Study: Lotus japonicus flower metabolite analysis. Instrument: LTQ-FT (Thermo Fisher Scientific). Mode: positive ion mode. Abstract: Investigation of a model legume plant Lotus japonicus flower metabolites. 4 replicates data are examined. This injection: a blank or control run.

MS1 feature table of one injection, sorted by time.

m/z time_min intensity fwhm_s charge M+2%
224.186 6.75 1.5e4 7 - -
280.248 6.75 1.4e4 17 - -
207.159 6.83 8.0e3 5 - -
252.217 6.88 5.3e4 11 - -
207.159 6.90 1.2e4 4 - -
323.298 6.90 6.2e3 4 - -
249.206 6.93 5.3e4 9 - -
267.236 6.93 2.2e4 28 - -
224.186 6.93 1.5e4 8 - -
391.284 6.96 2.1e4 439 - -
280.248 6.96 8.6e3 15 - -
464.373 7.02 5.0e3 9 - -
324.208 7.04 2.2e4 5 - -
249.206 7.04 6.0e4 9 - -
294.260 7.05 2.2e4 9 - -
392.287 7.07 5.5e3 8 - -
336.311 7.10 5.0e3 8 - -
224.185 7.13 1.4e4 4 - -
253.221 7.18 3.5e4 3 - -
249.206 7.18 5.7e4 4 1 -
322.295 7.18 1.9e4 22 - -
464.374 7.18 3.9e3 5 - -
207.159 7.24 1.0e4 7 - -
252.217 7.29 5.0e4 9 - -
224.186 7.29 1.6e4 10 - -
267.236 7.31 2.0e4 12 - -
392.288 7.31 6.5e3 15 - -
252.217 7.35 4.5e4 4 - -
436.342 7.37 2.7e4 443 - -
296.268 7.42 1.8e4 3 - -
252.217 7.47 4.6e4 5 - -
249.206 7.47 3.9e4 6 1 -
280.248 7.48 8.5e3 20 - -
249.206 7.51 4.5e4 3 - -
224.186 7.53 1.5e4 7 - -
243.243 7.53 5.3e3 5 - -
267.236 7.56 1.6e4 15 - -
323.299 7.58 4.8e3 6 - -
296.270 7.58 4.2e3 6 - -
249.206 7.59 3.6e4 8 - -
271.189 7.61 4.8e4 3 - -
322.295 7.61 2.2e4 19 - -
437.345 7.61 8.6e3 50 - -
207.159 7.69 8.6e3 7 - -
271.187 7.72 6.1e4 3 - -
392.288 7.72 4.5e3 6 - -
464.373 7.74 5.9e3 10 - -
243.243 7.75 4.2e3 12 - -
253.221 7.77 3.3e4 3 - -
249.206 7.80 3.7e4 10 1 -
224.185 7.80 1.5e4 3 - -
336.311 7.83 5.5e3 24 - -
224.186 7.83 1.5e4 7 - -
392.288 7.83 5.0e3 12 - -
252.217 7.85 4.3e4 14 - -
280.248 7.85 1.1e4 53 - -
271.188 7.85 6.7e3 9 - -
250.209 7.85 5.6e3 6 - -
322.295 7.90 2.0e4 123 1 -
271.189 7.91 5.9e4 3 - -
324.207 7.91 3.8e3 9 - -
252.214 7.91 3.5e3 6 - -
224.186 7.94 1.5e4 5 - -
306.264 7.99 3.3e3 4 - -
224.186 8.06 1.5e4 7 - -
464.373 8.15 4.1e3 11 - -
295.262 8.15 2.6e3 4 - -
250.209 8.17 3.9e4 3 - -
324.207 8.17 3.3e3 13 - -
295.267 8.20 3.7e4 27 - -
243.243 8.20 4.1e3 5 - -
392.287 8.20 2.8e3 4 - -
253.220 8.22 6.6e3 22 - -
323.298 8.22 4.9e3 13 - -
207.159 8.25 6.4e3 10 - -
306.263 8.26 1.1e4 7 - -
252.217 8.30 4.3e4 4 - -
252.217 8.34 4.0e4 8 - -
243.243 8.34 3.4e3 4 - -
378.358 8.38 8.6e3 42 - -
224.186 8.39 1.3e4 5 - -
207.159 8.41 8.0e3 5 - -
253.220 8.41 7.8e3 9 - -
271.188 8.44 6.7e4 5 - -
207.159 8.47 8.1e3 10 - -
336.311 8.49 5.4e3 17 - -
324.207 8.49 4.9e3 7 - -
296.269 8.49 3.4e3 9 - -
224.186 8.51 1.3e4 14 - -
267.236 8.51 1.3e4 8 - -
252.217 8.52 4.1e4 4 - -
306.264 8.52 4.2e3 6 - -
271.189 8.54 5.3e4 3 - -
323.299 8.55 4.3e3 6 - -
296.269 8.59 3.6e3 7 - -
271.186 8.60 5.1e4 3 - -
324.207 8.60 4.4e3 8 - -
249.206 8.65 3.2e4 4 - -
252.217 8.67 3.6e4 6 - -
295.267 8.68 3.5e4 7 1 -
392.288 8.68 5.0e3 35 - -
207.159 8.70 6.3e3 6 - -
249.206 8.72 3.4e4 4 - -
207.159 8.73 7.2e3 6 - -
295.267 8.75 3.3e4 41 1 -
271.187 8.76 7.2e4 3 - -
253.220 8.78 2.9e4 3 - -
267.236 8.78 1.3e4 9 - -
252.217 8.81 4.2e4 8 - -
464.373 8.83 4.3e3 22 - -
306.264 8.91 2.8e3 4 - -
249.206 8.92 4.0e4 9 - -
250.210 8.94 3.8e4 3 - -
252.217 8.94 3.6e4 5 - -
207.159 8.94 6.1e3 3 - -
392.288 8.94 4.7e3 9 - -
296.270 8.95 2.3e4 3 - -
271.188 8.97 7.3e3 9 - -
243.243 8.97 4.3e3 36 - -
445.201 8.99 2.4e3 4 - -
306.264 9.00 8.8e3 4 - -
267.236 9.01 1.2e4 9 - -
324.207 9.04 2.3e3 6 - -
207.159 9.09 8.1e3 10 - -
243.243 9.09 4.3e3 7 - -
300.290 9.09 2.3e3 4 - -
224.186 9.10 1.4e4 4 - -
252.217 9.12 3.7e4 3 - -
296.269 9.13 3.6e3 5 - -
243.243 9.15 4.0e3 8 - -
224.186 9.17 9.7e3 4 - -
266.229 9.20 6.8e3 11 - -
306.265 9.21 1.5e4 4 - -
250.209 9.23 4.0e3 4 - -
207.159 9.28 7.3e3 3 - -
243.243 9.28 6.7e3 5 - -
224.186 9.33 1.2e4 7 - -
249.206 9.35 3.1e4 8 - -
267.236 9.36 1.3e4 10 - -
243.243 9.36 4.7e3 7 - -
392.287 9.38 5.0e3 18 - -
323.298 9.38 2.0e3 4 - -
295.267 9.41 3.1e4 3 - -
224.186 9.41 1.1e4 4 - -
249.206 9.43 3.2e4 4 - -
324.207 9.44 5.4e3 13 - -
336.311 9.44 3.8e3 13 - -
207.159 9.46 5.1e3 4 - -
271.188 9.50 6.7e4 3 - -
224.186 9.51 1.3e4 12 - -
252.217 9.52 4.2e4 7 - -
280.248 9.52 7.5e3 15 - -
253.220 9.54 2.3e4 3 - -
464.373 9.54 4.6e3 9 - -
243.243 9.57 6.5e3 14 - -
252.217 9.63 3.7e4 11 1 -
271.188 9.67 8.4e3 11 - -
392.288 9.67 4.3e3 12 - -
324.208 9.69 2.7e4 3 - -
266.232 9.76 7.2e4 5 - -
280.249 9.79 1.1e4 8 - -
252.217 9.81 3.8e4 5 - -
249.206 9.81 3.4e4 6 - -
207.159 9.81 8.2e3 9 - -
243.243 9.81 5.7e3 10 - -
250.209 9.84 4.4e4 3 - -
324.207 9.87 5.2e3 10 - -
249.206 9.89 3.1e4 5 - -
224.186 9.89 1.2e4 11 - -
250.208 9.90 3.8e4 3 - -
392.288 9.91 5.0e3 6 - -
295.267 9.92 2.9e4 14 - -
294.260 9.95 1.3e4 6 - -
267.236 9.95 1.2e4 24 - -
284.207 9.97 1.1e4 2 - -
336.311 9.97 4.3e3 9 - -
324.207 9.97 3.9e3 8 - -
249.206 10.00 4.0e4 3 - -
252.217 10.02 3.4e4 8 - -
224.186 10.02 1.3e4 5 - -
243.243 10.02 5.9e3 17 - -
253.220 10.05 4.9e3 21 - -
207.159 10.07 7.4e3 6 - -
266.232 10.12 7.3e4 10 - -
224.186 10.12 9.4e3 5 - -
324.207 10.13 4.4e3 5 - -
267.236 10.15 1.2e4 7 - -
300.291 10.21 8.1e3 3 - -
249.206 10.21 3.1e4 10 - -
295.267 10.23 3.0e4 21 - -
322.295 10.23 1.6e4 48 - -
207.159 10.28 9.8e3 10 - -
252.217 10.29 3.5e4 4 - -
250.209 10.29 6.4e3 19 - -
464.374 10.31 3.3e3 7 - -
253.219 10.36 2.3e4 3 - -
253.220 10.42 2.4e4 3 - -
252.217 10.42 3.8e4 5 - -
378.358 10.42 6.9e3 80 - -
249.206 10.44 3.8e4 5 - -
336.311 10.45 4.4e3 22 - -
224.186 10.47 1.4e4 22 - -
392.287 10.51 4.7e3 11 - -
252.217 10.54 3.4e4 4 - -
280.248 10.55 6.9e3 13 - -
271.189 10.57 4.8e4 3 - -
324.206 10.60 2.4e4 3 - -
250.209 10.60 5.1e3 11 - -
252.217 10.63 3.4e4 9 - -
224.186 10.63 1.2e4 11 - -
464.373 10.66 3.3e3 6 - -
271.189 10.71 5.9e4 3 - -
249.206 10.71 3.2e4 15 - -
324.208 10.73 2.3e4 3 - -
280.248 10.73 5.9e3 8 - -
243.243 10.73 5.3e3 17 - -
252.214 10.73 3.8e3 4 - -
336.310 10.78 6.6e3 10 - -
252.217 10.78 3.5e4 7 - -
295.263 10.78 2.9e3 6 - -
252.217 10.85 3.6e4 4 - -
249.206 10.85 2.9e4 4 - -
267.236 10.85 1.4e4 15 - -
322.295 10.85 1.2e4 6 1 -
324.207 10.86 3.4e3 6 - -
295.267 10.88 2.8e4 62 - -
252.217 10.89 3.5e4 6 - -
249.206 10.89 3.5e4 5 - -
280.248 10.89 7.5e3 83 - -
207.159 10.89 6.7e3 5 - -
296.270 10.91 2.9e3 4 - -
224.186 10.94 1.2e4 5 - -
436.332 10.96 2.1e3 6 - -
271.188 10.97 9.5e3 16 - -
207.159 10.97 7.7e3 7 - -
249.206 10.99 3.3e4 4 - -
252.217 11.00 3.6e4 5 - -
324.207 11.00 3.4e3 5 - -
224.186 11.02 1.2e4 4 - -
249.206 11.04 3.2e4 3 - -
322.295 11.04 1.3e4 40 - -
267.236 11.05 1.1e4 6 - -
250.209 11.07 4.5e4 3 - -
252.217 11.07 3.4e4 6 - -
392.288 11.07 5.2e3 14 - -
249.206 11.09 3.1e4 4 - -
243.243 11.12 4.4e3 12 - -
249.206 11.17 3.4e4 5 - -
252.217 11.17 3.3e4 11 - -
207.159 11.17 6.8e3 4 - -
324.207 11.20 4.1e3 5 - -
336.311 11.22 3.8e3 12 - -
271.189 11.23 7.0e4 3 - -
328.321 11.23 2.5e3 4 - -
207.159 11.23 6.4e3 4 - -
253.220 11.23 5.5e3 19 - -
306.264 11.25 3.0e3 15 - -
392.287 11.28 4.5e3 7 - -
249.206 11.31 3.4e4 5 - -
252.217 11.34 3.3e4 3 - -
249.206 11.36 2.8e4 4 - -
224.186 11.36 1.3e4 6 - -
336.311 11.38 3.5e3 6 - -
207.159 11.41 6.7e3 4 - -
324.207 11.44 2.3e4 3 - -
249.206 11.48 3.2e4 8 - -
224.186 11.48 1.3e4 10 - -
207.159 11.51 7.7e3 6 - -
392.288 11.56 4.1e3 15 - -
243.243 11.59 3.9e3 14 - -
250.210 11.60 3.8e4 3 - -
249.206 11.60 3.7e4 3 - -
207.159 11.60 8.5e3 4 - -
296.270 11.60 2.8e3 8 - -
253.220 11.62 7.4e3 23 - -
324.208 11.63 1.5e4 3 - -
249.206 11.69 3.5e4 11 - -
243.243 11.69 4.1e3 6 - -
252.217 11.70 3.6e4 9 - -
207.159 11.70 9.7e3 6 - -
336.311 11.77 5.5e3 21 - -
306.264 11.77 2.9e3 9 - -
207.159 11.78 8.3e3 3 - -
464.373 11.83 4.5e3 9 - -
243.243 11.83 2.8e3 4 - -
249.206 11.85 3.3e4 4 1 -
267.236 11.85 1.3e4 6 - -
207.159 11.86 8.0e3 6 - -
224.186 11.88 1.2e4 4 - -
267.236 11.93 1.6e4 5 - -
322.295 11.93 1.4e4 41 - -
378.358 11.93 7.0e3 65 - -
295.267 11.94 2.6e4 53 - -
252.217 11.99 3.3e4 5 1 -
207.159 12.01 7.0e3 7 - -
249.206 12.03 3.1e4 3 - -
336.311 12.04 4.0e3 16 - -
250.209 12.06 5.3e3 15 - -
252.217 12.07 3.6e4 3 - -
224.186 12.07 1.4e4 6 - -
306.265 12.09 1.5e4 3 - -
249.206 12.09 3.2e4 5 - -
207.159 12.12 8.6e3 14 - -
464.374 12.14 3.3e3 5 - -
294.260 12.19 1.2e4 16 - -
249.206 12.24 3.9e4 7 - -
464.373 12.24 3.1e3 7 - -
224.186 12.25 1.6e4 4 - -
322.295 12.28 1.3e4 42 - -
207.159 12.30 7.0e3 4 - -
253.221 12.33 2.7e4 3 - -
324.207 12.33 4.3e3 6 - -
249.206 12.35 4.0e4 3 - -
392.288 12.35 5.1e3 27 - -
252.217 12.36 3.0e4 5 - -
267.236 12.36 1.4e4 25 - -
249.206 12.41 3.3e4 5 - -
324.207 12.45 3.4e3 6 - -
252.217 12.48 3.1e4 6 - -
224.186 12.48 1.3e4 5 - -
250.207 12.52 4.3e4 3 - -
249.206 12.54 3.1e4 5 - -
224.186 12.56 1.6e4 4 - -
336.311 12.59 3.5e3 12 - -
249.206 12.61 3.9e4 4 - -
249.206 12.65 3.7e4 6 - -
324.205 12.67 1.7e4 4 - -
253.219 12.68 2.2e4 3 - -
252.217 12.70 3.3e4 6 - -
224.186 12.75 1.3e4 12 - -
249.206 12.77 3.8e4 12 - -
252.217 12.82 2.9e4 3 - -
295.267 12.84 2.3e4 8 - -
252.217 12.88 3.4e4 5 - -
207.159 12.90 8.0e3 5 - -
324.207 12.91 3.1e3 7 - -
252.217 12.95 3.2e4 5 - -
253.222 12.96 1.9e4 3 - -
336.311 12.99 3.8e3 4 - -
224.186 13.03 1.4e4 5 - -
322.295 13.06 1.1e4 17 - -
250.207 13.07 3.7e4 3 - -
324.207 13.11 2.9e3 6 - -
323.298 13.12 2.9e3 7 - -
252.217 13.14 3.7e4 9 - -
224.186 13.14 1.5e4 6 - -
271.188 13.20 1.4e4 26 - -
280.248 13.22 4.8e3 4 - -
322.295 13.25 1.1e4 20 - -
249.206 13.27 3.4e4 5 - -
224.186 13.29 1.3e4 6 - -
252.217 13.32 3.2e4 7 - -
249.206 13.35 3.7e4 4 - -
207.159 13.35 6.5e3 5 - -
252.217 13.36 3.1e4 4 - -
437.345 13.36 5.5e3 40 - -
224.186 13.40 1.7e4 4 - -
336.311 13.40 3.6e3 17 - -
249.206 13.41 3.3e4 7 - -
207.159 13.41 9.5e3 4 - -
324.207 13.41 3.1e3 10 - -
391.284 13.43 1.8e4 256 - -
252.217 13.46 3.2e4 5 - -
224.186 13.46 1.2e4 4 - -
378.358 13.48 6.8e3 10 - -
224.186 13.53 1.5e4 4 - -
249.206 13.55 3.7e4 7 - -
267.236 13.55 1.5e4 13 - -
250.211 13.56 4.2e4 3 - -
252.217 13.56 3.2e4 8 - -
306.264 13.57 3.5e3 12 - -
392.288 13.62 4.7e3 22 - -
267.236 13.67 1.6e4 15 - -
224.186 13.69 1.5e4 13 - -
252.217 13.74 3.2e4 7 - -
271.188 13.79 1.5e4 36 - -
322.295 13.79 1.1e4 39 - -
253.221 13.81 2.8e4 3 - -
252.217 13.82 3.7e4 8 - -
249.206 13.82 3.7e4 5 - -
207.159 13.82 8.6e3 6 - -
437.345 13.88 4.8e3 5 - -
267.236 13.90 1.7e4 18 - -
266.229 13.91 7.2e3 5 - -
207.159 13.91 6.9e3 4 - -
306.266 13.93 1.9e4 3 - -
296.270 13.95 4.0e3 4 - -
249.206 13.97 3.2e4 3 - -
295.267 13.98 2.9e4 50 - -
224.186 13.99 1.4e4 4 - -
252.217 14.08 4.0e4 8 - -
207.159 14.16 8.5e3 7 - -
378.358 14.16 5.3e3 8 - -
324.207 14.17 4.5e3 4 - -
267.236 14.19 1.5e4 20 - -
253.219 14.23 2.1e4 5 - -
252.217 14.25 3.5e4 9 - -
296.270 14.25 4.8e3 4 - -
253.222 14.27 2.6e4 2 - -
207.159 14.27 8.5e3 5 - -
